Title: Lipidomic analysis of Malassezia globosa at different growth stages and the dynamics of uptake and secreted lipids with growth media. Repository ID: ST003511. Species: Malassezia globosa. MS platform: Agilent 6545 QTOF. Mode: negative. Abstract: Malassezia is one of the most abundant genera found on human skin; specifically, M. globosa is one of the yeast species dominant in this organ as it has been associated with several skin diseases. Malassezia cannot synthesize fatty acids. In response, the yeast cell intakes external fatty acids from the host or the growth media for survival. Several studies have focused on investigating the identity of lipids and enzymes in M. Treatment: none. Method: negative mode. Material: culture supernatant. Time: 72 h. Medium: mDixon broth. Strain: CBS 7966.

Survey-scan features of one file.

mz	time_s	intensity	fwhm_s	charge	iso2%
174.828	12	1.4e3	2	-	-
146.908	13	1.0e3	8	-	-
106.041	13	9.3e2	6	-	-
149.004	14	1.0e3	3	-	-
157.016	15	9.6e2	9	-	-
221.025	15	1.3e3	7	-	-
119.025	16	1.3e3	2	-	-
146.965	18	1.6e3	4	-	-
160.008	18	1.0e3	5	-	-
311.170	23	1.9e3	4	-	-
134.877	25	9.2e2	14	-	-
153.016	26	9.1e2	8	-	-
219.030	29	1.1e3	3	-	-
119.025	30	1.0e3	2	-	-
132.880	34	9.5e2	22	-	-
149.005	34	9.7e2	1	-	-
218.033	35	9.8e2	3	-	-
180.973	39	1.2e3	5	-	-
218.932	39	1.2e3	5	-	-
1233.671	39	1.2e3	5	-	-
1277.697	39	1.4e3	3	1	-
216.935	39	1.2e3	3	-	-
116.025	40	2.0e3	2	-	-
107.025	40	1.6e3	9	-	-
1057.564	40	1.3e3	4	-	-
1146.619	40	1.0e3	4	-	-
1190.647	40	9.8e2	4	-	-
1101.592	40	1.5e3	3	1	-
1365.749	40	1.1e3	4	1	-
106.041	40	9.8e2	6	-	-
807.425	40	1.8e3	4	-	-
1485.830	40	1.7e3	4	1	38
957.514	40	1.3e3	4	1	-
731.371	40	9.7e2	2	-	-
940.881	40	9.4e2	3	-	-
608.931	41	1.8e3	4	-	-
754.864	41	1.7e3	3	1	41
1145.619	41	1.6e3	4	-	-
622.947	41	1.6e3	4	-	-
895.478	41	1.2e3	2	1	-
1573.879	41	1.0e3	3	1	-
800.903	41	1.0e3	3	-	-
680.880	41	9.7e2	4	-	-
662.870	41	9.2e2	4	-	-
634.931	41	2.2e3	3	1	34
648.946	41	2.1e3	4	1	-
1001.541	41	2.0e3	3	1	26
1189.646	41	1.5e3	3	-	-
155.874	41	1.4e3	7	-	-
1529.855	41	1.3e3	3	1	32
728.864	41	1.2e3	4	1	-
851.450	41	1.1e3	5	1	-
834.871	41	9.7e2	4	1	41
1205.640	41	9.4e2	3	-	-
339.201	41	1.9e3	5	1	-
708.912	41	1.8e3	4	1	51
675.346	41	1.6e3	3	-	-
742.880	41	1.4e3	3	1	42
555.266	41	1.0e3	3	-	-
774.907	41	9.7e2	3	-	-
768.881	41	9.6e2	3	-	-
199.023	42	1.9e3	3	-	-
719.372	42	1.4e3	4	-	-
763.398	42	1.3e3	4	1	-
687.344	42	1.1e3	3	-	-
786.923	42	1.1e3	2	-	-
599.294	42	1.0e3	3	-	-
132.923	42	9.3e2	4	-	-
913.488	42	9.5e2	4	-	-
157.012	42	1.3e3	3	-	-
311.170	43	2.3e3	5	-	-
168.963	43	1.0e3	4	-	-
650.944	43	9.2e2	3	-	-
157.871	43	1.1e3	7	-	-
182.979	43	1.7e3	4	-	-
216.013	43	1.4e3	2	-	-
113.025	43	1.3e3	5	-	-
182.989	43	1.1e3	6	-	-
174.002	43	1.1e3	2	-	-
334.938	43	1.0e3	4	-	-
121.040	44	1.2e3	4	-	-
115.021	44	1.0e3	3	-	-
115.921	44	9.3e2	1	-	-
119.050	44	2.2e3	2	-	-
203.034	44	1.1e3	2	-	-
177.018	44	1.0e3	3	-	-
133.010	45	2.2e3	2	-	-
179.013	45	1.5e3	1	-	-
281.063	45	1.2e3	4	-	-
172.830	45	9.8e2	2	-	-
134.009	45	1.2e3	2	-	-
132.013	45	1.5e3	4	-	-
169.834	45	1.5e3	4	-	-
153.016	45	1.3e3	2	-	-
114.936	45	1.1e3	3	-	-
135.004	46	1.2e3	2	-	-
167.836	46	1.0e3	5	-	-
203.018	46	1.2e3	3	-	-
230.022	46	1.0e3	5	-	-
1045.566	46	1.0e3	5	-	-
1485.827	46	9.1e2	4	-	-
1265.697	47	2.3e3	4	1	-
1177.645	47	2.2e3	4	1	-
1397.778	47	1.6e3	4	1	35
147.045	47	1.4e3	3	-	-
763.399	47	1.2e3	4	-	-
157.068	47	1.2e3	4	-	-
754.862	47	1.2e3	3	-	-
460.271	47	1.9e3	4	1	-
1441.802	47	1.3e3	4	-	-
807.424	47	1.2e3	4	1	-
348.955	47	2.1e3	5	-	-
708.912	47	1.5e3	3	1	61
622.947	47	1.3e3	3	1	-
648.946	47	1.3e3	3	1	72
170.833	47	1.3e3	5	-	-
274.972	47	1.2e3	4	-	-
279.066	47	1.1e3	4	-	-
173.082	47	1.1e3	5	-	-
349.954	47	1.0e3	4	-	-
1486.829	47	9.6e2	4	1	-
1221.672	48	2.3e3	4	1	-
1309.724	48	2.1e3	4	1	29
1353.749	48	2.0e3	4	-	-
125.098	48	1.8e3	3	-	-
197.808	48	1.0e3	4	-	-
846.891	48	9.1e2	4	-	-
145.087	48	1.3e3	3	-	-
478.282	48	1.1e3	2	-	-
742.880	48	1.0e3	4	1	-
163.908	48	1.0e3	6	-	-
419.244	48	9.2e2	5	-	-
768.880	48	1.1e3	3	1	-
461.070	48	1.1e3	3	-	-
284.269	48	9.7e2	5	-	-
559.020	49	2.5e3	3	1	69
495.056	49	1.9e3	4	-	-
497.053	49	1.5e3	3	1	-
359.983	49	1.2e3	4	-	-
107.025	49	1.7e3	4	-	-
408.922	49	1.1e3	10	-	-
448.348	49	1.4e3	2	-	-
438.996	49	1.4e3	3	-	-
182.988	49	9.2e2	5	-	-
393.006	50	2.3e3	2	1	-
650.008	50	2.3e3	2	-	-
360.977	50	1.9e3	3	-	-
490.283	50	1.8e3	3	-	-
378.993	50	1.5e3	3	-	-
390.011	50	1.4e3	2	-	-
496.058	50	1.2e3	2	-	-
199.099	50	1.1e3	3	-	-
392.010	50	1.0e3	4	-	-
636.961	50	9.8e2	3	-	-
112.997	50	9.7e2	2	-	-
656.997	50	2.1e3	2	1	-
957.606	50	2.1e3	3	1	-
237.052	50	2.0e3	2	-	-
927.595	50	1.7e3	2	1	-
532.290	50	1.6e3	3	-	-
346.006	50	1.4e3	4	-	-
219.041	50	1.3e3	3	-	-
445.280	50	1.0e3	3	-	-
406.009	50	1.0e3	2	-	-
249.052	50	2.1e3	2	-	-
391.010	50	2.0e3	2	-	-
434.020	50	1.9e3	3	-	-
770.308	50	1.1e3	4	-	-
387.996	50	1.1e3	4	-	-
461.020	50	9.7e2	4	-	-
139.113	50	9.2e2	3	-	-
794.301	51	2.4e3	2	1	63
488.105	51	2.4e3	2	-	-
481.116	51	2.3e3	2	-	-
483.113	51	1.7e3	2	-	-
562.270	51	1.4e3	3	-	-
407.005	51	1.3e3	5	-	-
647.198	51	1.2e3	2	-	-
604.317	51	1.2e3	3	-	-
169.124	51	1.2e3	3	-	-
661.215	51	1.0e3	2	-	-
422.936	51	9.5e2	3	-	-
1438.881	51	9.5e2	3	1	-
1432.868	51	1.8e3	2	1	39
1416.902	51	1.7e3	2	1	52
580.309	51	1.4e3	2	-	-
696.929	51	1.2e3	3	-	-
804.510	51	1.1e3	8	1	-
578.314	51	1.1e3	3	-	-
121.041	51	1.1e3	11	-	-
722.927	51	1.0e3	4	1	-
183.103	51	1.9e3	3	-	-
578.296	51	1.7e3	3	-	-
955.609	51	1.5e3	2	1	-
507.313	51	1.4e3	4	-	-
632.399	51	1.1e3	2	-	-
203.129	51	1.1e3	2	-	-
184.104	51	1.1e3	3	-	-
274.115	51	9.5e2	2	-	-
791.498	51	9.1e2	5	-	-
